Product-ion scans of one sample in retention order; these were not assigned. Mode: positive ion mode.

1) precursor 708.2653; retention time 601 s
667.236:100;669.233:53;668.240:47;670.238:17;651.206:14;671.224:13;667.742:8;652.206:8;685.244:7;668.735:7

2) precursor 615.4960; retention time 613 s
615.493:100;321.240:47;319.221:29;217.105:10;322.242:10;267.066:8;613.484:8;162.048:7;317.242:7;559.452:7

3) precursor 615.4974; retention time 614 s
615.495:100;319.225:44;613.478:12;321.245:5;280.039:4;218.935:4;323.257:4;225.005:4;226.084:4;307.231:4

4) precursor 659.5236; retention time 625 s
659.523:100;379.281:40;136.061:15;325.216:11;380.288:8;90.976:7;175.034:6;158.021:6;212.073:6;621.449:5

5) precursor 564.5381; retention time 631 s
264.268:100;282.279:20;265.272:13;252.266:9;546.537:5;516.539:4;90.975:3;253.270:3;162.051:3;326.957:3

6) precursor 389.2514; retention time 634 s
389.253:100;387.234:24;387.206:16;147.055:7;387.288:7;386.379:7;176.041:7;333.164:6;331.228:6;184.898:6

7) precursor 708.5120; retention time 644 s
551.331:100;495.264:91;607.391:82;663.451:74;608.396:54;664.457:38;552.330:34;496.270:33;439.203:17;665.470:8

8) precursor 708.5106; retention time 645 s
551.330:100;495.266:96;607.390:89;663.454:49;552.330:28;496.270:28;608.398:28;664.463:25;439.203:17;609.397:6

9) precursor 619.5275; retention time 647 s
619.527:100;323.255:36;540.007:10;324.258:9;558.011:3;477.993:3;475.991:2;455.973:2;393.974:2;494.014:2

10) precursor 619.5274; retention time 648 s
619.527:100;323.255:32;540.006:12;324.264:6;477.988:4;475.992:4;558.015:3;393.970:2;351.955:2;415.973:1

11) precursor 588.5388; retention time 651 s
308.293:100;306.277:56;326.303:30;307.280:20;324.290:14;309.293:12;327.300:8;241.037:8;218.096:8;176.068:7

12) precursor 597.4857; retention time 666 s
597.484:100;317.243:16;304.229:8;595.365:7;317.916:7;204.066:6;318.240:5;319.254:5;304.123:5;381.072:5

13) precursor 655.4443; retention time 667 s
597.483:100;598.489:65;317.248:12;303.229:11;599.489:10;162.052:5;282.276:4

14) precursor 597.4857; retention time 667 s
597.484:100;317.244:13;303.228:10;223.094:3;318.247:3;167.148:3;137.129:3;272.154:3;251.119:3;311.334:3

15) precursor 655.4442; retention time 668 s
597.488:100;598.487:41;317.247:21;599.482:10;588.533:6;325.198:6;140.145:5;132.990:5;295.190:5;146.913:4

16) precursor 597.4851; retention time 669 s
597.483:100;317.251:14;303.232:6;318.249:5;311.181:4;297.240:4;312.328:3;304.072:3;357.136:3;208.890:3

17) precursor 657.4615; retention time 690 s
599.502:100;600.506:40;601.514:15;303.228:8;424.288:6;175.033:5;327.147:5;319.254:5;287.964:5;254.822:4

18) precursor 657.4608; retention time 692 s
599.500:100;600.501:55;601.513:12;319.255:8;320.258:7;198.018:5;303.231:4;222.998:4;600.286:4;406.995:4

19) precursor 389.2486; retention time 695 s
389.251:100;387.270:19;387.235:12;141.072:8;240.907:8;184.889:8;287.144:8;281.149:7;203.046:6;223.123:6

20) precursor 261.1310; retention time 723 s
261.130:100;124.091:13;168.078:8;189.093:8;247.169:7;105.031:6;175.120:6;163.118:5;174.134:5;94.038:5

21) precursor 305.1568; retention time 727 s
305.157:100;191.088:7;302.288:6;212.243:6;303.137:6;303.175:5;229.040:5;187.131:5;246.903:5;182.901:5

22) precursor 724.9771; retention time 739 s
701.961:100;703.961:38;683.949:23;711.955:21;702.964:15;582.018:12;685.958:11;681.959:10;713.958:8;704.962:7

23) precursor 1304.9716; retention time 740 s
701.963:100;703.959:43;683.953:20;1304.976:20;702.964:12;711.957:10;704.966:8;713.951:7;685.948:6;684.950:4

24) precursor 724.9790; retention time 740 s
701.962:100;703.960:39;683.955:20;711.952:16;582.024:12;681.958:12;702.960:11;602.025:8;713.958:7;685.949:5

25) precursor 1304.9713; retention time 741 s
701.961:100;703.962:36;683.949:20;1304.981:17;702.964:14;685.946:12;711.953:10;713.961:5;704.955:4;684.947:3

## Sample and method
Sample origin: Mus musculus
Acquired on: impact
Material: caecum tissue
Method: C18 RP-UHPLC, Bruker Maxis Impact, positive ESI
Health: healthy
Extract: methanol-water (1:1)
Data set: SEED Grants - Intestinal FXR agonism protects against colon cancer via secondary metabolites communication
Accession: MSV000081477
